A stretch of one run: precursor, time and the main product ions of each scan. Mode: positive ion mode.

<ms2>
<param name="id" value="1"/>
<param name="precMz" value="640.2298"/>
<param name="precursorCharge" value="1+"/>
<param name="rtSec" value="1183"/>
<m_z>237.0847 311.0658 371.0710 385.1057 459.1461</m_z>
<intensity>1000 150 132 56 44</intensity>
</ms2>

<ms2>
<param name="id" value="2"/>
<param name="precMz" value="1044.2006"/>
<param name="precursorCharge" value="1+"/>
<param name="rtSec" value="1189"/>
<m_z>993.1803 1009.2810 959.4042 1025.6782 790.6714 984.7869 1008.5462 986.0988 983.7457 937.1885 1028.0940 1000.2928 832.7433 1026.4756 1027.1361 791.6312 962.2120 905.1807 794.6387 1005.9025 775.9689 846.5181 934.7300 997.0431 958.4058 961.2109 882.5981 1013.8931</m_z>
<intensity>1000 716 450 305 261 239 223 210 202 202 186 164 160 159 126 121 117 105 104 94 89 82 79 78 76 74 71 70</intensity>
</ms2>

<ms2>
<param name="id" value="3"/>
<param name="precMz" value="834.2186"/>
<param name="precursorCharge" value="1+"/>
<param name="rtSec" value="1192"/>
<m_z>650.5191 146.9816 184.0732 628.5382 651.5261 774.5141 649.5114 629.5425 627.5350 731.5175 534.9746 747.4973 775.5047 538.6015 166.1531 92.9007 125.0005 198.9051 439.7209 507.5523 141.1341 219.7732 286.8433 226.9880 307.7156</m_z>
<intensity>1000 884 845 294 261 160 81 49 48 45 43 41 41 38 38 38 37 37 35 35 34 34 33 32 32</intensity>
</ms2>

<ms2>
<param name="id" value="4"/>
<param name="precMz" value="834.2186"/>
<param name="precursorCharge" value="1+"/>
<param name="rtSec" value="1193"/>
<m_z>774.5408 775.5536 817.0996 650.5648 773.6422 184.0028 651.5593 801.1667 785.2408 727.0890</m_z>
<intensity>1000 352 320 164 121 47 41 36 35 34</intensity>
</ms2>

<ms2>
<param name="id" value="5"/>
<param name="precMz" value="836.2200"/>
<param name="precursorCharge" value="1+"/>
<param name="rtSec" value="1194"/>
<m_z>819.1066 713.1187 803.2879 776.5754 818.0453 699.1840 184.1111 787.1930 728.9641 820.1860 775.6755</m_z>
<intensity>1000 102 74 58 58 56 48 46 36 34 33</intensity>
</ms2>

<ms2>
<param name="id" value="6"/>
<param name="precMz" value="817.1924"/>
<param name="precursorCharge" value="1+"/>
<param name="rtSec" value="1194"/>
<m_z>757.5270 758.5585 711.0823 727.1702 785.1275 697.0148 799.2471 623.0872 726.5062</m_z>
<intensity>1000 477 282 165 112 94 93 58 33</intensity>
</ms2>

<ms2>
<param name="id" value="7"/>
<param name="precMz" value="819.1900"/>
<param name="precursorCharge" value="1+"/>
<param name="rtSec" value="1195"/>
<m_z>713.1823 759.6125 729.2134 787.1879 801.4293 699.0111 760.6167 712.3117 638.7681 625.1113 758.6302 728.3567 786.3819 800.7444 262.3152 656.7557 639.7974 803.3812 184.1397 534.9816 711.1751 624.3214 491.1867 727.1827 611.1528 657.8361</m_z>
<intensity>1000 599 463 313 291 252 185 180 174 157 93 89 77 61 59 58 55 52 50 36 36 36 34 32 32 31</intensity>
</ms2>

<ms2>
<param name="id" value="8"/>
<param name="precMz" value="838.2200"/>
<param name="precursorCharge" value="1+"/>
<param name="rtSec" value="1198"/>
<m_z>756.5696 821.1108 805.2543 753.5837 184.0801 789.2114 715.1061 731.2460 778.6486 791.5798 757.3224 761.5781 820.0172 581.3366 804.3440 821.8673 803.3246 823.2084</m_z>
<intensity>1000 647 148 144 137 109 98 97 85 81 70 69 69 64 37 36 34 32</intensity>
</ms2>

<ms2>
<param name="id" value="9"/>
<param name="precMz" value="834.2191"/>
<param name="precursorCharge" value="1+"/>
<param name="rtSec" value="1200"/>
<m_z>184.0168 774.5433 817.0670 775.5158 773.6660 650.5991 785.0756 727.1722 711.0455 801.2531 651.6519</m_z>
<intensity>1000 638 425 163 144 85 74 67 57 47 35</intensity>
</ms2>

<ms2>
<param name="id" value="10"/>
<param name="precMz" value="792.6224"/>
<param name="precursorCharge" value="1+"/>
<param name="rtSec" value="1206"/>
<m_z>262.2527 184.0730 280.2636 250.2525 104.1067 237.0791 478.3272</m_z>
<intensity>1000 276 106 99 79 72 50</intensity>
</ms2>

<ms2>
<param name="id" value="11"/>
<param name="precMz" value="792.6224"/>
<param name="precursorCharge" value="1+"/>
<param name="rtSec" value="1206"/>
<m_z>612.6805 262.2931 630.7212 774.6797 614.7579 734.6412 478.4335 237.0820 756.6907 743.3467 651.6797 733.5966 368.3728 757.6901 184.1310 239.0597</m_z>
<intensity>1000 465 386 279 143 89 85 83 82 78 58 50 39 38 31 31</intensity>
</ms2>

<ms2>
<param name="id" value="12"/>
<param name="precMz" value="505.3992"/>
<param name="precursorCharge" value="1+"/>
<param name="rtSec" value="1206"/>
<m_z>419.2947 403.5679 267.4476 106.6929</m_z>
<intensity>1000 990 957 867</intensity>
</ms2>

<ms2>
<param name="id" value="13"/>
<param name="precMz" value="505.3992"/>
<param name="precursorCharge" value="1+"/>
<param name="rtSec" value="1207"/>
<m_z>487.3714 488.3493 497.0363 447.3715 320.2579 407.3092 319.3075 471.5747 445.3085 446.2464 470.2637 342.3308 427.1598 489.9053 310.2137 343.1924 448.9592 195.2268 202.0397 169.1457 155.1487 151.0785 463.3722 351.2397 428.1251 392.8195 282.0796 283.2025</m_z>
<intensity>1000 879 864 581 334 258 252 219 207 199 178 135 112 107 99 90 89 88 86 85 85 84 82 79 76 75 75 71</intensity>
</ms2>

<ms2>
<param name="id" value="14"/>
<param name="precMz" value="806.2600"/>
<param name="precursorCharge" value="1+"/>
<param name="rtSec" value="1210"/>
<m_z>237.0793 239.0757 238.0796 311.0977 313.0949</m_z>
<intensity>1000 279 274 52 32</intensity>
</ms2>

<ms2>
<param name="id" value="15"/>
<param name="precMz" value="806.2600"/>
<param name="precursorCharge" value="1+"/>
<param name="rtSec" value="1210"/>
<m_z>757.2283 756.3336 237.1077 239.0341 238.0630</m_z>
<intensity>1000 119 110 36 33</intensity>
</ms2>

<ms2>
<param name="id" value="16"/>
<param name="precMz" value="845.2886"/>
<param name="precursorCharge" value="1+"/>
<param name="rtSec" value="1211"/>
<m_z>784.7718 504.3884 799.0116 757.0020 809.6559 815.1350 787.9152 683.0164 557.0259 782.6308 785.6779 802.4696 479.3335 760.6763 771.9382 562.8245 750.3438 589.2986 789.5391 623.1263 309.1898 478.3214 774.6722 703.9086 716.4808 759.5683 786.5758 826.5257</m_z>
<intensity>1000 466 402 388 340 306 276 256 233 204 174 161 161 159 154 127 125 117 110 105 95 93 93 91 90 88 87 80</intensity>
</ms2>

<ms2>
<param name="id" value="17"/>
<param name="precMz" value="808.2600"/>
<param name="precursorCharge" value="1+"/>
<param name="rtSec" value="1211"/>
<m_z>237.0792 239.0757 238.0795 240.0769 313.0956 311.0978 241.0715 312.0977 163.0605</m_z>
<intensity>1000 722 512 149 62 50 48 44 41</intensity>
</ms2>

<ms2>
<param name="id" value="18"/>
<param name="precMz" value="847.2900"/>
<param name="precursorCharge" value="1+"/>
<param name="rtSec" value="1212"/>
<m_z>787.6680 549.3181 831.4187 548.3803 480.3785 762.8354 760.8378 788.4578 789.4188 786.7178 563.3741</m_z>
<intensity>1000 588 186 137 128 99 93 66 59 56 42</intensity>
</ms2>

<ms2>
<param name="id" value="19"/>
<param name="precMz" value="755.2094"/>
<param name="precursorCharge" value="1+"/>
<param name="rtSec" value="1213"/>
<m_z>571.5252 695.5179 237.0793 572.5272 570.5215 146.9817 311.0979 163.0604 696.5225 221.0843 225.0427 281.0511 694.5073 149.0446</m_z>
<intensity>1000 452 404 153 146 140 101 95 86 60 49 41 36 36</intensity>
</ms2>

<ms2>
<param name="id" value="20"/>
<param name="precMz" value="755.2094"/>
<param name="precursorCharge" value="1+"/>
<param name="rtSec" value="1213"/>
<m_z>695.5750 237.0942 696.5500 533.1335 694.6018 311.0985 207.0598</m_z>
<intensity>1000 554 237 220 103 88 31</intensity>
</ms2>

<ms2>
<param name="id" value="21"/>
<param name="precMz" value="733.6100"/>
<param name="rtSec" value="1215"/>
<m_z>184.0179 185.0365 715.6401 186.0368 714.6631</m_z>
<intensity>1000 253 116 72 61</intensity>
</ms2>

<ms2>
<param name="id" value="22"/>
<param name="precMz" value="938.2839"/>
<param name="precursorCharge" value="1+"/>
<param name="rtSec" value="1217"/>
<m_z>355.0697 237.0794 341.0179 281.0511 285.0100 359.0283 299.0613 266.9989 149.0446 221.0836 429.0848 223.0637 225.0425 147.0660 207.0318 415.0356 497.3226 371.1034</m_z>
<intensity>1000 731 512 406 391 367 241 235 159 119 98 98 98 52 46 34 33 32</intensity>
</ms2>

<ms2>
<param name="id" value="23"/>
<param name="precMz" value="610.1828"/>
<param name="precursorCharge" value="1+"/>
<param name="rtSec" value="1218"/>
<m_z>355.0697 221.0843 281.0511 285.0097 400.9844 149.0448 299.0615 266.9989 415.0363 239.0950 147.0656 418.9954 344.9766</m_z>
<intensity>1000 317 212 195 160 139 124 120 107 78 50 40 34</intensity>
</ms2>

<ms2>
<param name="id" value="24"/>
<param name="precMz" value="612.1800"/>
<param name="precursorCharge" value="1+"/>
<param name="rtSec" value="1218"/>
<m_z>357.0675 355.0697 356.0704 221.0842 285.0096 402.9825 149.0448 281.0511 283.0483 287.0067 223.0806 417.0345 266.9988 299.0615 222.0847 268.9959 301.0592 147.0655 239.0949 282.0512 286.0096 401.9843 400.9843 151.0413 267.9993 420.9936 416.0367 300.0623</m_z>
<intensity>1000 587 392 354 200 200 194 177 159 149 134 120 113 111 103 96 95 82 79 74 74 65 57 55 50 48 42 42</intensity>
</ms2>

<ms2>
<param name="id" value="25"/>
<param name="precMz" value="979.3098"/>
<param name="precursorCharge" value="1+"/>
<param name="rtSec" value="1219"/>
<m_z>782.6381 783.5979 846.6091 963.1241 303.2600 445.2277 943.8607 553.2231 832.5451 552.4295 760.9628 918.6592 521.4090 283.2507 577.9510 842.6258 723.4545 893.5735 757.1010 761.7841 801.6944 635.4747 816.4901 917.7753 745.7192 226.0103 940.6389 817.1625</m_z>
<intensity>1000 546 408 237 224 221 175 172 165 147 142 138 133 124 123 120 117 105 104 104 104 96 90 87 87 85 84 81</intensity>
</ms2>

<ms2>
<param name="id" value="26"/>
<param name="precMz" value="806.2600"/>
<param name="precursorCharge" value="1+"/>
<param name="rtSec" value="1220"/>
<m_z>237.0792 239.0756 238.0797 311.0984 163.0604 313.0945</m_z>
<intensity>1000 261 233 54 34 34</intensity>
</ms2>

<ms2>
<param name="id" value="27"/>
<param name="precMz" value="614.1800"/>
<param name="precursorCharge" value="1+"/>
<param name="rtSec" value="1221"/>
<m_z>357.0676 359.0652 358.0679 223.0807 356.0709 221.0843 355.0698 283.0483 287.0067 404.9804 149.0446 268.9958 402.9826 222.0849 301.0589 151.0415 419.0334 285.0096 417.0358 281.0507 403.9828 282.0511 286.0103 239.0946 284.0484 285.0454 241.0917 147.0654</m_z>
<intensity>1000 597 441 280 251 225 199 195 193 164 153 133 133 122 120 113 96 89 85 78 76 69 67 65 63 62 62 60</intensity>
</ms2>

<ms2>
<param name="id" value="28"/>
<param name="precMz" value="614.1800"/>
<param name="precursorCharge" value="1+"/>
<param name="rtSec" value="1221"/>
<m_z>357.0614 359.0490 358.0485 356.1110 355.1017 581.0921 597.1932 373.0777 283.0284 375.0996 223.1850 221.0891</m_z>
<intensity>1000 698 500 298 208 137 89 70 53 39 35 32</intensity>
</ms2>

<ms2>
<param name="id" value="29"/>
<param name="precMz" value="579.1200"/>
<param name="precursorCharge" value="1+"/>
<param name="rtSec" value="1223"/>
<m_z>357.1176 221.0596 417.1165 355.2797 356.1666 281.1251 491.1669 571.0701 223.2012 222.1789 299.1309 569.8690 283.1393 522.4772 266.1276 561.6086 239.2209 519.2868 521.4587 416.1864 312.2808 313.3499 490.0889 281.9769 479.4167 378.1752 341.2017 301.0849</m_z>
<intensity>1000 561 477 368 339 319 286 273 268 238 228 224 217 173 155 141 123 119 116 106 97 88 80 75 71 70 69 61</intensity>
</ms2>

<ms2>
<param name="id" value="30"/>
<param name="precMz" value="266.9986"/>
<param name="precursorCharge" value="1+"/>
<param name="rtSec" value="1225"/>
<m_z>249.0988 209.1578 225.1898 169.2028 239.1319 251.9585 197.2182 177.1829 147.1047 121.0820 167.9742 231.2101 203.2205 163.0468 151.1579 190.9580 165.0747 252.9250 136.8557 183.1775</m_z>
<intensity>1000 400 214 175 169 166 142 131 129 121 118 115 113 112 105 65 63 44 38 33</intensity>
</ms2>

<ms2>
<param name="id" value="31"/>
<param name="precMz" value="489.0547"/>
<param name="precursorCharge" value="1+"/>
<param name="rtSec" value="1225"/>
<m_z>400.9298 471.2971 402.0742 419.0712 481.1454 289.1929</m_z>
<intensity>1000 130 128 100 37 32</intensity>
</ms2>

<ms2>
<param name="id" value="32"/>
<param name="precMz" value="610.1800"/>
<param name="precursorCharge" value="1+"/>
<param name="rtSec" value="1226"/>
<m_z>355.0697 221.0843 281.0511 285.0097 400.9844 149.0448 266.9989 299.0614 415.0363 239.0951 147.0655 418.9956 344.9762</m_z>
<intensity>1000 321 217 187 164 145 130 115 103 81 50 36 32</intensity>
</ms2>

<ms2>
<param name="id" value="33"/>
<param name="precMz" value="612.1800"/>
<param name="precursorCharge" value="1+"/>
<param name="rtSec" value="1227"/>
<m_z>357.0674 355.0695 356.0704 221.0839 149.0447 402.9819 285.0097 281.0511 223.0803 283.0479 287.0068 417.0345 266.9983 299.0615 222.0844 239.0948 301.0590 282.0519 268.9962 147.0656 286.0096 400.9828 267.9981 300.0617 401.9834 241.0910 420.9926</m_z>
<intensity>1000 605 359 345 208 203 198 195 154 148 134 108 107 103 95 89 86 84 83 80 72 65 49 46 45 45 34</intensity>
</ms2>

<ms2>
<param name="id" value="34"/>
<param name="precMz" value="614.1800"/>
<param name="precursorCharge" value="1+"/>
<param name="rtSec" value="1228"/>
<m_z>357.0678 359.0655 358.0681 356.0705 223.0804 221.0843 283.0489 287.0070 149.0448 355.0697 404.9800 268.9973 301.0592 222.0852 402.9821 281.0515 419.0318 403.9831 151.0418 288.0069 285.0108 286.0099 282.0503 417.0352 147.0657 241.0927 285.0443 289.0030</m_z>
<intensity>1000 601 465 286 258 255 219 209 186 184 137 131 122 121 114 108 106 100 90 88 87 77 75 71 69 68 67 63</intensity>
</ms2>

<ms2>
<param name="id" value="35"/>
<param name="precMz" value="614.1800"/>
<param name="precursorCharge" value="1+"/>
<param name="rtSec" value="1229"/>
<m_z>357.0927 359.0579 358.0934 356.0998 355.0727 581.2354 597.1905 373.1118 283.1902 223.1799</m_z>
<intensity>1000 632 463 219 149 82 72 41 37 31</intensity>
</ms2>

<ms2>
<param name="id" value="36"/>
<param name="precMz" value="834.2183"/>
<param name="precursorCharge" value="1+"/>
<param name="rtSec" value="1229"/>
<m_z>650.5190 146.9816 628.5377 774.5121 649.5142 341.3048 651.5291 342.3079 490.2418</m_z>
<intensity>1000 525 147 140 133 45 43 41 34</intensity>
</ms2>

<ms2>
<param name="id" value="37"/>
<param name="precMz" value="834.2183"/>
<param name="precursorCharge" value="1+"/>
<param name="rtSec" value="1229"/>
<m_z>774.6055 775.5477 650.5822 773.8347 651.5870</m_z>
<intensity>1000 277 137 120 41</intensity>
</ms2>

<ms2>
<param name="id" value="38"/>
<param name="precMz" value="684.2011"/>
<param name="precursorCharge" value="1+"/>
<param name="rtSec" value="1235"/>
<m_z>221.0843 149.0448 400.9846 475.0033 341.0176 147.0656 225.0430 355.0699 239.0951 359.0291 281.0508 285.0096 207.0321 418.9963 299.0616 266.9984 167.0556 415.0450 489.0429 257.7941 429.0870 673.4969 281.7359 154.1518</m_z>
<intensity>1000 853 684 417 353 321 281 264 239 219 206 170 119 113 109 94 80 44 35 34 33 31 31 30</intensity>
</ms2>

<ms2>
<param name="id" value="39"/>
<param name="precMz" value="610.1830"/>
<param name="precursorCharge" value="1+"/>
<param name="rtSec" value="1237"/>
<m_z>355.0699 221.0844 281.0513 285.0099 400.9847 149.0449 266.9991 299.0617 415.0368 239.0951 147.0656 418.9962 326.9653 344.9768</m_z>
<intensity>1000 333 209 204 148 135 126 126 94 84 53 37 33 32</intensity>
</ms2>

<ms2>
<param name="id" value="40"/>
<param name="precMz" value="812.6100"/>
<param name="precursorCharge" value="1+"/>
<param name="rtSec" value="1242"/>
<m_z>184.0219 753.5997 185.0002 186.0334</m_z>
<intensity>1000 110 107 40</intensity>
</ms2>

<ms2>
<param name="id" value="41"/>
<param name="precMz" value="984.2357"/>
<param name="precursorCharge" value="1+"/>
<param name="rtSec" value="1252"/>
<m_z>949.1216 877.0256 933.1241 787.0536 808.6282 845.1431 771.0327 859.2183 861.0894 846.7723 899.5706 926.6144 966.4618 867.7648 756.9129 967.1807 798.7266 868.6426</m_z>
<intensity>1000 431 312 141 101 99 96 70 67 43 41 40 38 38 35 34 33 32</intensity>
</ms2>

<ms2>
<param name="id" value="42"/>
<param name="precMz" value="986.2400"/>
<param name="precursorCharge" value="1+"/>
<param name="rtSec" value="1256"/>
<m_z>951.1108 879.2834 935.2007 878.5303 798.8259 847.1445 968.9993 798.1423 937.3372 901.5419 788.3109 863.1700 789.2202 900.6624 773.1565 967.7537 861.2180 926.6882 877.5243 949.6829 891.3490 925.7405 969.7746 808.6625 755.5677 870.5493 928.7054 845.9868</m_z>
<intensity>1000 433 393 126 111 101 86 83 82 81 80 79 77 70 68 66 59 58 51 50 49 48 47 46 43 40 38 38</intensity>
</ms2>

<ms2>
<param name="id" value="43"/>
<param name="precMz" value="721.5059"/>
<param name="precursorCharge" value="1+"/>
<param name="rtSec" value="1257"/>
<m_z>184.0394 663.4065 704.5093 661.4738 703.7299 597.5293 636.5268 539.4437 214.7716 393.0531 553.7866 612.1205 284.0320 493.3115 499.9504 633.2234 269.8209 427.2181 621.4252 685.7899 702.7865 531.4677 658.4977 291.2061 285.2672 327.1769 524.2845 637.1396</m_z>
<intensity>1000 669 657 477 446 347 316 310 295 289 272 260 252 223 213 206 187 176 169 166 164 146 146 133 132 130 130 127</intensity>
</ms2>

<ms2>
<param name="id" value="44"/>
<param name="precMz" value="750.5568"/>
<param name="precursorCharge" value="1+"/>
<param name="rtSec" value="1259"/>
<m_z>184.0734 185.0769 186.0776</m_z>
<intensity>1000 192 54</intensity>
</ms2>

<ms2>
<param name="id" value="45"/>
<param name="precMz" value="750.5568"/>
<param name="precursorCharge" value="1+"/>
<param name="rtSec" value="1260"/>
<m_z>184.0293 663.5554 185.1130 625.5581 626.6455 186.0733 496.2313 732.3490 704.4016 692.3797 691.4391 364.2184</m_z>
<intensity>1000 283 221 113 104 62 62 42 38 34 32 31</intensity>
</ms2>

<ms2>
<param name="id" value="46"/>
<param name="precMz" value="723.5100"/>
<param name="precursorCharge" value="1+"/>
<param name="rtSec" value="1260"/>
<m_z>664.5128 663.4383 723.5032 705.5482 706.5461 599.5523 625.7254 638.2913 593.3591 608.4099 697.2007 647.2700</m_z>
<intensity>1000 475 360 350 253 183 55 46 34 33 32 30</intensity>
</ms2>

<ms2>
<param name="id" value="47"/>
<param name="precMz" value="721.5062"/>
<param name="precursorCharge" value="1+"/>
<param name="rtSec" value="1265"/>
<m_z>184.1803 185.1131 663.6444 575.5384 297.2292 453.3685 283.2771 704.5916 433.3639 703.6544 493.3306 479.2556 620.2572 668.7273 372.4526 271.2451 480.2397 592.0273 589.1356 387.4421</m_z>
<intensity>1000 888 719 606 489 481 464 444 395 274 253 232 220 215 181 169 146 122 106 91</intensity>
</ms2>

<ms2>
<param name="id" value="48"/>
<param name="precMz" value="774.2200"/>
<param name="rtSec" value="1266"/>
<m_z>184.0480 237.0069 503.0645 429.0826 311.0856 757.0097 741.2510 207.0206 371.0569 281.1287 725.3139 355.1352</m_z>
<intensity>1000 651 222 111 95 77 77 44 39 37 37 34</intensity>
</ms2>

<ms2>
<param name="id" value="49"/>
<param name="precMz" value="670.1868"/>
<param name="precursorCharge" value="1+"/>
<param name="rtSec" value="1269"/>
<m_z>341.0179 359.0284 355.0698 221.0844 429.0890 149.0448 225.0429 285.0098 281.0513 400.9845 147.0656 299.0616 266.9990 239.0950 207.0325 475.0033</m_z>
<intensity>1000 568 498 375 245 235 209 167 156 147 100 96 96 90 82 59</intensity>
</ms2>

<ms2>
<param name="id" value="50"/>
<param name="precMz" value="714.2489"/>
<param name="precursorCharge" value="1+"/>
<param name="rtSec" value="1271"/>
<m_z>237.0616 311.0905 371.0994 355.0529 445.1531 385.1221 207.0465 459.1154 533.1312 223.0681</m_z>
<intensity>1000 162 147 82 73 62 59 58 39 33</intensity>
</ms2>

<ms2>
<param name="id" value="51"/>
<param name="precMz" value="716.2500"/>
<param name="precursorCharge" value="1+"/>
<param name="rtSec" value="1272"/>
<m_z>237.0518 239.0225 238.0293 311.0697 373.0674 313.0582 371.0791 447.1028 461.1290 312.0882 387.1483 372.0941 608.9984 355.0505 357.0836 207.0361 535.1995 385.0955 445.0408 446.1328</m_z>
<intensity>1000 420 340 122 102 93 89 71 62 57 55 52 49 48 48 47 42 38 34 31</intensity>
</ms2>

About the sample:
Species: Homo sapiens
Mass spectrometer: LTQ Velos ETD
Study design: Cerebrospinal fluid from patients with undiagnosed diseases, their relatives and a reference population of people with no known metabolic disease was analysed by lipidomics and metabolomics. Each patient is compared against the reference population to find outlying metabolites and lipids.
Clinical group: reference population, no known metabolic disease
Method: LC-MS/MS lipidomics, positive mode
Material: cerebrospinal fluid
Dataset: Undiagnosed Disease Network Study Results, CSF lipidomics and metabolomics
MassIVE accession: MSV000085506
